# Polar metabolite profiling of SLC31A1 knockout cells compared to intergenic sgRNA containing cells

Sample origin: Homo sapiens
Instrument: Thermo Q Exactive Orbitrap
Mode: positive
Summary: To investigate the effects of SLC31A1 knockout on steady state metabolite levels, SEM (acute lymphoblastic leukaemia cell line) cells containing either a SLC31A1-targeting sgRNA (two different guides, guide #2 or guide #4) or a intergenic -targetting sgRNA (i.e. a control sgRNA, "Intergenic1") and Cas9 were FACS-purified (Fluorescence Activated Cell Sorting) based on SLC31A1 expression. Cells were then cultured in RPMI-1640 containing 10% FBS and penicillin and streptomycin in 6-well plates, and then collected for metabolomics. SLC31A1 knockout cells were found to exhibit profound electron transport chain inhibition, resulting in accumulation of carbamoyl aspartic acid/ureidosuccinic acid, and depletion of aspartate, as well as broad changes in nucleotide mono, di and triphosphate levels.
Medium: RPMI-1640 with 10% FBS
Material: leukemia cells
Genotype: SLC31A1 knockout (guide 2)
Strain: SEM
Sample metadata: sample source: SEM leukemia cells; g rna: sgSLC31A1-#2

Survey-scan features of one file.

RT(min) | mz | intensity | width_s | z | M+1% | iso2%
8.26 | 221.065 | 2.6e5 | 12 | - | - | -
8.26 | 174.063 | 2.6e5 | 12 | - | - | -
8.26 | 263.066 | 1.8e5 | 10 | - | - | -
8.28 | 139.050 | 1.2e6 | 14 | - | - | -
8.28 | 216.050 | 4.2e5 | 12 | - | - | -
8.28 | 149.035 | 3.7e5 | 12 | - | - | -
8.28 | 109.040 | 2.5e5 | 12 | - | - | -
8.28 | 207.097 | 1.5e5 | 34 | - | - | -
8.28 | 193.061 | 1.2e5 | 14 | - | - | -
8.28 | 359.039 | 1.2e5 | 6 | - | - | -
8.28 | 229.118 | 1.0e5 | 53 | - | - | -
8.30 | 247.129 | 6.0e5 | 10 | - | - | -
8.30 | 236.150 | 5.9e5 | 13 | 2 | 20 | -
8.30 | 281.027 | 2.9e5 | 9 | - | - | -
8.30 | 204.064 | 2.6e5 | 10 | - | - | -
8.30 | 186.053 | 2.3e5 | 9 | - | - | -
8.30 | 279.118 | 1.8e5 | 17 | - | - | -
8.30 | 310.049 | 1.5e5 | 63 | - | - | -
8.30 | 354.083 | 1.4e5 | 12 | - | - | -
8.30 | 224.113 | 1.4e5 | 12 | - | - | -
8.30 | 208.072 | 1.4e5 | 8 | - | - | -
8.30 | 406.131 | 1.4e5 | 23 | - | - | -
8.30 | 234.185 | 1.2e5 | 81 | - | - | -
8.30 | 289.103 | 1.1e5 | 18 | - | - | -
8.30 | 362.107 | 1.0e5 | 17 | - | - | -
8.32 | 247.092 | 1.1e6 | 13 | 1 | 12 | -
8.32 | 169.061 | 5.1e5 | 12 | - | - | -
8.32 | 248.076 | 3.7e5 | 38 | - | - | -
8.32 | 350.108 | 3.6e5 | 12 | - | - | -
8.32 | 128.034 | 3.3e5 | 57 | - | - | -
8.32 | 266.087 | 3.0e5 | 23 | - | - | -
8.32 | 151.050 | 2.8e5 | 13 | - | - | -
8.32 | 174.076 | 2.6e5 | 48 | - | - | -
8.32 | 212.081 | 2.4e5 | 14 | - | - | -
8.32 | 233.085 | 1.4e5 | 15 | - | - | -
8.32 | 304.102 | 1.3e5 | 35 | - | - | -
8.32 | 271.092 | 1.2e5 | 19 | - | - | -
8.32 | 296.097 | 1.2e5 | 28 | - | - | -
8.32 | 225.087 | 9.8e4 | 13 | - | - | -
8.32 | 336.022 | 9.8e4 | 10 | - | - | -
8.34 | 140.071 | 6.8e5 | 10 | - | - | -
8.34 | 363.070 | 5.0e5 | 9 | - | - | -
8.34 | 356.099 | 4.1e5 | 8 | - | - | -
8.34 | 361.054 | 3.3e5 | 9 | - | - | -
8.34 | 276.071 | 2.8e5 | 15 | - | - | -
8.34 | 231.145 | 2.3e5 | 13 | - | - | -
8.34 | 191.082 | 2.2e5 | 10 | - | - | -
8.34 | 168.065 | 2.1e5 | 15 | - | - | -
8.34 | 227.066 | 2.0e5 | 14 | - | - | -
8.34 | 788.613 | 1.7e5 | 73 | - | - | -
8.34 | 126.091 | 1.6e5 | 59 | - | - | -
8.34 | 150.055 | 1.5e5 | 17 | - | - | -
8.34 | 256.081 | 1.4e5 | 61 | - | - | -
8.34 | 286.092 | 1.4e5 | 20 | - | - | -
8.34 | 288.070 | 1.3e5 | 39 | - | - | -
8.34 | 384.149 | 1.1e5 | 9 | - | - | -
8.34 | 377.099 | 9.7e4 | 7 | - | - | -
8.36 | 262.092 | 5.6e5 | 32 | - | - | -
8.36 | 358.114 | 3.8e5 | 7 | - | - | -
8.36 | 260.076 | 3.1e5 | 15 | - | - | -
8.36 | 178.050 | 2.8e5 | 13 | - | - | -
8.36 | 209.092 | 2.8e5 | 10 | - | - | -
8.36 | 150.076 | 2.6e5 | 12 | - | - | -
8.36 | 349.020 | 2.2e5 | 7 | - | - | -
8.36 | 379.029 | 2.1e5 | 9 | - | - | -
8.36 | 263.087 | 2.0e5 | 27 | - | - | -
8.36 | 228.123 | 1.8e5 | 67 | - | - | -
8.36 | 305.067 | 1.5e5 | 7 | - | - | -
8.36 | 443.072 | 1.5e5 | 6 | - | - | -
8.36 | 377.053 | 1.5e5 | 12 | - | - | -
8.36 | 178.134 | 1.4e5 | 31 | - | - | -
8.36 | 285.071 | 1.4e5 | 12 | - | - | -
8.36 | 293.035 | 1.3e5 | 13 | - | - | -
8.36 | 228.098 | 1.3e5 | 25 | - | - | -
8.36 | 325.092 | 1.2e5 | 6 | - | - | -
8.36 | 379.043 | 1.2e5 | 6 | - | - | -
8.36 | 355.102 | 1.1e5 | 5 | - | - | -
8.36 | 334.113 | 1.0e5 | 49 | - | - | -
8.38 | 344.090 | 9.9e5 | 10 | 1 | 18 | -
8.38 | 86.060 | 9.8e5 | 63 | - | - | -
8.38 | 189.037 | 8.6e5 | 9 | - | - | -
8.38 | 178.071 | 8.4e5 | 16 | - | - | -
8.38 | 203.102 | 7.4e5 | 15 | - | - | -
8.38 | 227.102 | 6.7e5 | 13 | - | - | -
8.38 | 98.984 | 6.3e5 | 8 | - | - | -
8.38 | 160.060 | 6.2e5 | 10 | - | - | -
8.38 | 413.126 | 6.2e5 | 9 | - | - | -
8.38 | 230.066 | 5.1e5 | 20 | - | - | -
8.38 | 326.088 | 4.9e5 | 9 | - | - | -
8.38 | 235.092 | 4.3e5 | 18 | - | - | -
8.38 | 293.098 | 3.9e5 | 25 | - | - | -
8.38 | 140.011 | 3.8e5 | 8 | - | - | -
8.38 | 164.055 | 3.6e5 | 49 | - | - | -
8.38 | 180.087 | 3.4e5 | 15 | - | - | -
8.38 | 331.044 | 3.2e5 | 10 | - | - | -
8.38 | 327.108 | 3.0e5 | 8 | - | - | -
8.38 | 178.123 | 3.0e5 | 140 | - | - | -
8.38 | 158.081 | 3.0e5 | 16 | - | - | -
8.38 | 294.082 | 2.6e5 | 12 | - | - | -
8.38 | 293.067 | 2.5e5 | 8 | - | - | -
8.38 | 262.049 | 2.3e5 | 12 | - | - | -
8.38 | 183.040 | 2.0e5 | 16 | - | - | -
8.38 | 350.120 | 2.0e5 | 7 | - | - | -
8.38 | 212.079 | 1.9e5 | 27 | - | - | -
8.38 | 362.074 | 1.9e5 | 8 | - | - | -
8.38 | 361.208 | 1.8e5 | 13 | - | - | -
8.38 | 241.082 | 1.4e5 | 21 | - | - | -
8.38 | 302.086 | 1.4e5 | 39 | - | - | -
8.38 | 366.115 | 1.3e5 | 6 | - | - | -
8.38 | 212.127 | 1.1e5 | 32 | - | - | -
8.40 | 333.059 | 1.0e6 | 9 | 1 | 11 | -
8.40 | 90.055 | 8.5e5 | 15 | - | - | -
8.40 | 349.033 | 3.7e5 | 7 | - | - | -
8.40 | 275.087 | 3.6e5 | 17 | - | - | -
8.40 | 332.063 | 3.1e5 | 9 | - | - | -
8.40 | 285.013 | 3.1e5 | 9 | - | - | -
8.40 | 278.087 | 2.2e5 | 27 | - | - | -
8.40 | 302.052 | 2.1e5 | 8 | - | - | -
8.40 | 355.072 | 1.9e5 | 9 | - | - | -
8.40 | 231.049 | 1.9e5 | 13 | - | - | -
8.40 | 259.092 | 1.8e5 | 22 | - | - | -
8.40 | 413.062 | 1.8e5 | 6 | - | - | -
8.40 | 316.102 | 1.7e5 | 28 | - | - | -
8.40 | 244.117 | 1.5e5 | 34 | - | - | -
8.40 | 472.239 | 1.5e5 | 16 | - | - | -
8.42 | 303.049 | 9.3e5 | 9 | - | - | -
8.42 | 190.071 | 8.8e5 | 21 | - | - | -
8.42 | 106.086 | 8.5e5 | 17 | - | - | -
8.42 | 193.133 | 3.4e5 | 113 | - | - | -
8.42 | 319.022 | 3.3e5 | 8 | - | - | -
8.42 | 291.118 | 2.7e5 | 21 | - | - | -
8.42 | 281.067 | 2.0e5 | 7 | - | - | -
8.42 | 355.041 | 1.3e5 | 10 | - | - | -
8.42 | 134.060 | 1.3e5 | 10 | - | - | -
8.42 | 218.079 | 1.3e5 | 10 | - | - | -
8.42 | 320.097 | 1.3e5 | 15 | - | - | -
8.42 | 305.097 | 1.1e5 | 15 | - | - | -
8.42 | 291.021 | 1.1e5 | 13 | - | - | -
8.42 | 392.118 | 1.1e5 | 21 | - | - | -
8.42 | 284.076 | 1.1e5 | 42 | - | - | -
8.42 | 72.044 | 1.0e5 | 64 | - | - | -
8.42 | 254.175 | 9.9e4 | 52 | - | - | -
8.44 | 181.061 | 5.3e5 | 12 | - | - | -
8.44 | 166.061 | 4.3e5 | 10 | - | - | -
8.44 | 138.055 | 4.1e5 | 15 | - | - | -
8.44 | 244.098 | 3.4e5 | 9 | - | - | -
8.44 | 212.056 | 3.1e5 | 21 | - | - | -
8.44 | 297.097 | 2.9e5 | 12 | - | - | -
8.44 | 276.107 | 2.5e5 | 16 | - | - | -
8.44 | 261.072 | 2.0e5 | 17 | - | - | -
8.44 | 325.031 | 1.7e5 | 7 | - | - | -
8.44 | 161.071 | 1.7e5 | 8 | - | - | -
8.44 | 147.076 | 1.7e5 | 21 | - | - | -
8.44 | 388.104 | 1.5e5 | 10 | - | - | -
8.44 | 251.095 | 1.5e5 | 21 | - | - | -
8.44 | 231.061 | 1.4e5 | 14 | - | - | -
8.44 | 325.061 | 1.2e5 | 6 | - | - | -
8.44 | 331.002 | 1.0e5 | 13 | - | - | -
8.44 | 420.331 | 9.8e4 | 48 | - | - | -
8.46 | 166.071 | 6.4e5 | 53 | - | - | -
8.46 | 211.019 | 3.8e5 | 17 | - | - | -
8.46 | 666.131 | 3.1e5 | 12 | - | - | -
8.46 | 300.994 | 1.8e5 | 10 | - | - | -
8.46 | 163.050 | 1.8e5 | 15 | - | - | -
8.46 | 126.055 | 1.7e5 | 39 | - | - | -
8.46 | 148.051 | 1.7e5 | 9 | - | - | -
8.46 | 180.065 | 1.6e5 | 9 | - | - | -
8.46 | 115.050 | 1.6e5 | 10 | - | - | -
8.46 | 246.097 | 1.5e5 | 17 | - | - | -
8.46 | 162.055 | 1.3e5 | 9 | - | - | -
8.46 | 251.047 | 1.3e5 | 15 | - | - | -
8.46 | 322.058 | 1.2e5 | 6 | - | - | -
8.48 | 170.129 | 9.4e5 | 16 | - | - | -
8.48 | 258.058 | 8.0e5 | 23 | - | - | -
8.48 | 132.065 | 6.7e5 | 17 | - | - | -
8.48 | 190.050 | 5.7e5 | 13 | - | - | -
8.48 | 245.078 | 5.3e5 | 16 | - | - | -
8.48 | 228.196 | 4.8e5 | 145 | - | - | -
8.48 | 105.074 | 3.4e5 | 61 | - | - | -
8.48 | 154.086 | 1.9e5 | 76 | - | - | -
8.48 | 221.092 | 1.8e5 | 10 | - | - | -
8.48 | 257.077 | 1.5e5 | 23 | - | - | -
8.48 | 198.076 | 1.4e5 | 8 | - | - | -
8.48 | 171.138 | 1.4e5 | 79 | - | - | -
8.48 | 265.103 | 1.3e5 | 23 | - | - | -
8.48 | 195.088 | 1.0e5 | 7 | - | - | -
8.49 | 166.050 | 5.9e5 | 12 | - | - | -
8.49 | 172.061 | 5.0e5 | 29 | - | - | -
8.49 | 216.087 | 4.4e5 | 14 | - | - | -
8.49 | 305.001 | 3.8e5 | 13 | - | - | -
8.49 | 239.103 | 3.5e5 | 9 | - | - | -
8.49 | 120.044 | 2.7e5 | 9 | - | - | -
8.49 | 405.107 | 2.6e5 | 15 | - | - | -
8.49 | 332.075 | 2.4e5 | 8 | - | - | -
8.49 | 161.096 | 2.4e5 | 82 | - | - | -
8.49 | 212.014 | 2.0e5 | 45 | - | - | -
8.49 | 306.014 | 1.6e5 | 25 | - | - | -
8.49 | 148.039 | 1.5e5 | 9 | - | - | -
8.49 | 134.081 | 1.5e5 | 14 | - | - | -
8.49 | 355.063 | 1.4e5 | 14 | - | - | -
8.49 | 290.087 | 1.3e5 | 21 | - | - | -
8.49 | 301.053 | 1.2e5 | 46 | - | - | -
8.49 | 340.977 | 1.2e5 | 18 | - | - | -
8.49 | 161.056 | 1.2e5 | 52 | - | - | -
8.49 | 395.994 | 1.1e5 | 21 | - | - | -
8.51 | 250.092 | 1.2e6 | 21 | - | - | -
8.51 | 208.060 | 6.3e5 | 12 | - | - | -
8.51 | 213.094 | 4.7e5 | 81 | - | - | -
8.51 | 266.063 | 3.7e5 | 8 | - | - | -
8.51 | 174.088 | 3.3e5 | 9 | - | - | -
8.51 | 333.081 | 3.0e5 | 18 | - | - | -
8.51 | 168.069 | 2.7e5 | 82 | - | - | -
8.51 | 183.098 | 2.1e5 | 10 | - | - | -
8.51 | 182.045 | 1.9e5 | 38 | - | - | -
8.51 | 181.008 | 1.7e5 | 7 | - | - | -
8.51 | 131.118 | 1.2e5 | 93 | - | - | -
8.51 | 345.080 | 1.2e5 | 39 | - | - | -
8.51 | 234.040 | 1.2e5 | 7 | - | - | -
8.51 | 255.047 | 1.1e5 | 9 | - | - | -
8.51 | 681.481 | 1.1e5 | 20 | - | - | -
8.51 | 171.040 | 1.1e5 | 10 | - | - | -
8.53 | 202.071 | 8.5e5 | 29 | - | - | -
8.53 | 208.081 | 4.7e5 | 32 | - | - | -
8.53 | 313.175 | 4.2e5 | 64 | - | - | -
8.53 | 142.050 | 4.2e5 | 36 | - | - | -
8.53 | 215.055 | 3.4e5 | 31 | - | - | -
8.53 | 234.097 | 2.6e5 | 69 | - | - | -
8.53 | 312.071 | 2.1e5 | 14 | - | - | -
8.53 | 264.107 | 2.0e5 | 21 | - | - | -
8.53 | 172.024 | 1.8e5 | 8 | - | - | -
8.53 | 630.047 | 1.5e5 | 14 | - | - | -
8.55 | 162.040 | 2.4e5 | 19 | - | - | -
8.55 | 282.118 | 1.8e5 | 9 | - | - | -
8.55 | 287.075 | 1.6e5 | 13 | - | - | -
8.55 | 348.055 | 1.5e5 | 7 | - | - | -
8.55 | 366.975 | 1.4e5 | 9 | - | - | -
8.55 | 118.050 | 1.4e5 | 55 | - | - | -
8.55 | 347.058 | 1.3e5 | 17 | - | - | -
8.55 | 152.034 | 1.2e5 | 28 | - | - | -
8.55 | 375.090 | 1.2e5 | 24 | - | - | -
8.55 | 236.113 | 1.0e5 | 8 | - | - | -
8.57 | 192.087 | 5.5e5 | 13 | - | - | -
8.57 | 319.042 | 3.7e5 | 14 | - | - | -
8.57 | 197.045 | 2.9e5 | 15 | - | - | -
8.57 | 315.069 | 2.3e5 | 20 | - | - | -
8.57 | 273.058 | 2.0e5 | 31 | - | - | -
8.57 | 188.055 | 1.8e5 | 20 | - | - | -
8.59 | 258.044 | 9.4e5 | 10 | - | - | -
8.59 | 200.055 | 6.3e5 | 14 | - | - | -
8.59 | 336.022 | 5.6e5 | 10 | - | - | -
8.59 | 263.000 | 3.2e5 | 17 | - | - | -
8.59 | 257.048 | 2.2e5 | 10 | - | - | -
8.59 | 563.110 | 2.1e5 | 13 | - | - | -
8.59 | 344.993 | 1.9e5 | 10 | - | - | -
8.59 | 124.039 | 1.9e5 | 31 | - | - | -
8.59 | 322.106 | 1.8e5 | 8 | - | - | -
8.59 | 338.341 | 1.6e5 | 40 | - | - | -
8.59 | 319.076 | 1.2e5 | 9 | - | - | -
8.59 | 335.025 | 1.1e5 | 9 | - | - | -
8.61 | 298.113 | 8.2e5 | 10 | 1 | 10 | -
8.61 | 246.061 | 6.2e5 | 9 | - | - | -
8.61 | 147.040 | 5.6e5 | 9 | - | - | -
8.61 | 227.055 | 5.4e5 | 13 | - | - | -
8.61 | 288.055 | 3.9e5 | 10 | - | - | -
8.61 | 209.044 | 3.9e5 | 13 | - | - | -
8.61 | 157.050 | 2.6e5 | 14 | - | - | -
8.61 | 293.010 | 2.3e5 | 13 | - | - | -
8.61 | 191.066 | 1.9e5 | 12 | - | - | -
8.61 | 264.071 | 1.7e5 | 14 | - | - | -
8.61 | 364.016 | 1.6e5 | 8 | - | - | -
8.61 | 193.095 | 1.3e5 | 14 | - | - | -
8.61 | 440.943 | 1.2e5 | 19 | - | - | -
8.61 | 287.058 | 1.1e5 | 7 | - | - | -
8.61 | 208.045 | 9.7e4 | 8 | - | - | -
8.63 | 263.076 | 4.9e5 | 13 | - | - | -
8.63 | 245.065 | 3.9e5 | 13 | - | - | -
8.63 | 233.066 | 2.7e5 | 21 | - | - | -
8.63 | 660.062 | 2.2e5 | 10 | - | - | -
8.63 | 219.050 | 2.2e5 | 14 | - | - | -
8.63 | 179.034 | 1.9e5 | 13 | - | - | -
8.63 | 366.032 | 1.8e5 | 9 | - | - | -
8.63 | 201.039 | 1.7e5 | 30 | - | - | -
8.63 | 721.053 | 1.5e5 | 7 | - | - | -
8.63 | 176.055 | 1.4e5 | 13 | - | - | -
8.63 | 183.029 | 1.3e5 | 13 | - | - | -
8.63 | 656.068 | 1.1e5 | 8 | - | - | -
8.63 | 342.102 | 1.1e5 | 9 | - | - | -
8.63 | 664.056 | 1.1e5 | 5 | - | - | -
8.63 | 134.019 | 1.0e5 | 8 | - | - | -
8.65 | 709.071 | 1.0e6 | 9 | 1 | 10 | -
8.65 | 446.053 | 1.0e6 | 9 | - | - | -
8.65 | 340.047 | 9.8e5 | 8 | - | - | -
8.65 | 444.056 | 8.8e5 | 8 | - | - | -
8.65 | 499.056 | 8.5e5 | 9 | - | - | -
8.65 | 497.059 | 6.4e5 | 8 | - | - | -
8.65 | 448.050 | 6.4e5 | 8 | - | - | -
8.65 | 501.053 | 5.8e5 | 8 | - | - | -
8.65 | 719.056 | 4.8e5 | 9 | - | - | -
8.65 | 179.040 | 4.4e5 | 8 | - | - | -
8.65 | 442.059 | 3.9e5 | 8 | - | - | -
8.65 | 177.043 | 3.9e5 | 9 | - | - | -
8.65 | 393.049 | 3.8e5 | 8 | - | - | -
8.65 | 342.044 | 3.8e5 | 9 | - | - | -
8.65 | 285.047 | 3.7e5 | 8 | - | - | -
8.65 | 391.052 | 3.6e5 | 9 | - | - | -
8.65 | 503.051 | 3.3e5 | 9 | - | - | -
8.65 | 450.047 | 3.2e5 | 8 | - | - | -
8.65 | 287.044 | 2.6e5 | 8 | - | - | -
8.65 | 495.062 | 2.5e5 | 8 | - | - | -
8.65 | 283.049 | 2.2e5 | 7 | - | - | -
8.65 | 707.074 | 2.0e5 | 10 | - | - | -
8.65 | 395.046 | 1.9e5 | 8 | - | - | -
8.65 | 552.059 | 1.8e5 | 7 | - | - | -
8.65 | 146.045 | 1.7e5 | 50 | - | - | -
8.65 | 605.062 | 1.6e5 | 10 | - | - | -
8.65 | 181.037 | 1.6e5 | 8 | - | - | -
8.65 | 312.092 | 1.5e5 | 13 | - | - | -
8.65 | 392.011 | 1.5e5 | 6 | - | - | -
8.65 | 257.066 | 1.4e5 | 13 | - | - | -
8.65 | 662.059 | 1.4e5 | 7 | - | - | -
8.65 | 607.059 | 1.3e5 | 8 | - | - | -
8.65 | 418.961 | 1.3e5 | 9 | - | - | -
8.65 | 79.229 | 1.0e5 | 6 | - | - | -
8.67 | 336.053 | 6.0e5 | 9 | - | - | -
8.67 | 143.034 | 4.3e5 | 14 | - | - | -
8.67 | 174.998 | 4.3e5 | 12 | - | - | -
8.67 | 174.040 | 3.9e5 | 12 | - | - | -
8.67 | 210.061 | 3.0e5 | 7 | - | - | -
8.67 | 214.032 | 2.3e5 | 9 | - | - | -
8.67 | 658.065 | 1.9e5 | 8 | - | - | -
8.67 | 291.069 | 1.7e5 | 16 | - | - | -
8.67 | 554.055 | 1.7e5 | 9 | - | - | -
8.67 | 186.040 | 1.6e5 | 67 | - | - | -
8.67 | 137.023 | 1.3e5 | 12 | - | - | -
8.67 | 319.063 | 1.2e5 | 16 | - | - | -
8.67 | 553.058 | 1.2e5 | 10 | - | - | -
8.67 | 215.016 | 1.1e5 | 6 | - | - | -
8.69 | 218.066 | 9.6e5 | 17 | - | - | -
8.69 | 203.055 | 9.1e5 | 14 | - | - | -
8.69 | 185.044 | 3.9e5 | 15 | - | - | -
8.69 | 155.034 | 3.5e5 | 20 | - | - | -
8.69 | 212.177 | 2.7e5 | 27 | - | - | -
8.69 | 302.071 | 2.5e5 | 7 | - | - | -
8.69 | 236.998 | 2.2e5 | 10 | - | - | -
8.69 | 221.065 | 2.1e5 | 15 | - | - | -
8.69 | 139.039 | 2.0e5 | 14 | - | - | -
8.69 | 113.023 | 1.9e5 | 12 | - | - | -
8.69 | 277.053 | 1.4e5 | 7 | - | - | -
8.69 | 125.023 | 1.3e5 | 12 | - | - | -
8.69 | 434.934 | 1.3e5 | 8 | - | - | -
8.69 | 171.029 | 1.2e5 | 12 | - | - | -
8.69 | 205.118 | 1.2e5 | 16 | - | - | -
8.69 | 127.039 | 1.2e5 | 14 | - | - | -
8.69 | 228.050 | 1.1e5 | 22 | - | - | -
8.69 | 190.035 | 1.0e5 | 8 | - | - | -
8.69 | 169.049 | 1.0e5 | 9 | - | - | -
8.71 | 231.097 | 1.1e6 | 12 | 1 | 12 | -
8.71 | 238.092 | 6.5e5 | 13 | - | - | -
8.71 | 236.014 | 3.8e5 | 19 | - | - | -
8.71 | 314.084 | 3.6e5 | 9 | - | - | -
8.71 | 167.034 | 3.4e5 | 15 | - | - | -
8.71 | 151.039 | 1.5e5 | 17 | - | - | -
8.71 | 121.028 | 1.4e5 | 22 | - | - | -
8.71 | 268.102 | 1.1e5 | 14 | - | - | -
8.71 | 301.031 | 9.9e4 | 5 | - | - | -
8.73 | 285.058 | 7.2e5 | 7 | - | - | -
8.73 | 183.076 | 5.7e5 | 17 | - | - | -
8.73 | 292.102 | 4.9e5 | 17 | - | - | -
8.73 | 261.058 | 4.7e5 | 9 | - | - | -
8.73 | 243.047 | 4.0e5 | 17 | - | - | -
8.73 | 240.142 | 3.9e5 | 109 | - | - | -
8.73 | 323.071 | 3.4e5 | 9 | - | - | -
8.73 | 401.214 | 2.8e5 | 21 | - | - | -
8.73 | 212.012 | 2.6e5 | 14 | - | - | -
8.73 | 663.452 | 2.4e5 | 139 | - | - | -
8.73 | 213.087 | 2.2e5 | 29 | - | - | -
8.73 | 317.181 | 1.9e5 | 7 | - | - | -
8.73 | 187.108 | 1.5e5 | 14 | - | - | -
8.73 | 182.033 | 1.5e5 | 21 | - | - | -
8.73 | 220.095 | 1.4e5 | 9 | - | - | -
8.73 | 401.048 | 1.4e5 | 5 | - | - | -
8.73 | 287.087 | 1.3e5 | 7 | - | - | -
8.73 | 254.065 | 1.2e5 | 12 | - | - | -
8.75 | 148.060 | 6.8e5 | 30 | - | - | -
8.75 | 212.086 | 6.2e5 | 65 | - | - | -
8.75 | 332.146 | 4.6e5 | 9 | - | - | -
8.75 | 112.039 | 3.5e5 | 14 | - | - | -
8.75 | 212.081 | 3.1e5 | 21 | - | - | -
8.75 | 191.102 | 3.0e5 | 9 | - | - | -
8.75 | 122.024 | 2.7e5 | 8 | - | - | -
8.75 | 277.180 | 1.8e5 | 20 | - | - | -
8.75 | 230.113 | 1.6e5 | 12 | - | - | -
8.75 | 328.113 | 1.4e5 | 9 | - | - | -
8.75 | 262.144 | 1.3e5 | 19 | - | - | -
8.75 | 275.123 | 1.2e5 | 10 | - | - | -
8.75 | 263.123 | 1.1e5 | 14 | - | - | -
8.75 | 760.581 | 1.0e5 | 12 | - | - | -
8.75 | 183.040 | 9.8e4 | 6 | - | - | -
8.76 | 375.198 | 4.4e5 | 10 | - | - | -
8.76 | 277.102 | 3.4e5 | 15 | - | - | -
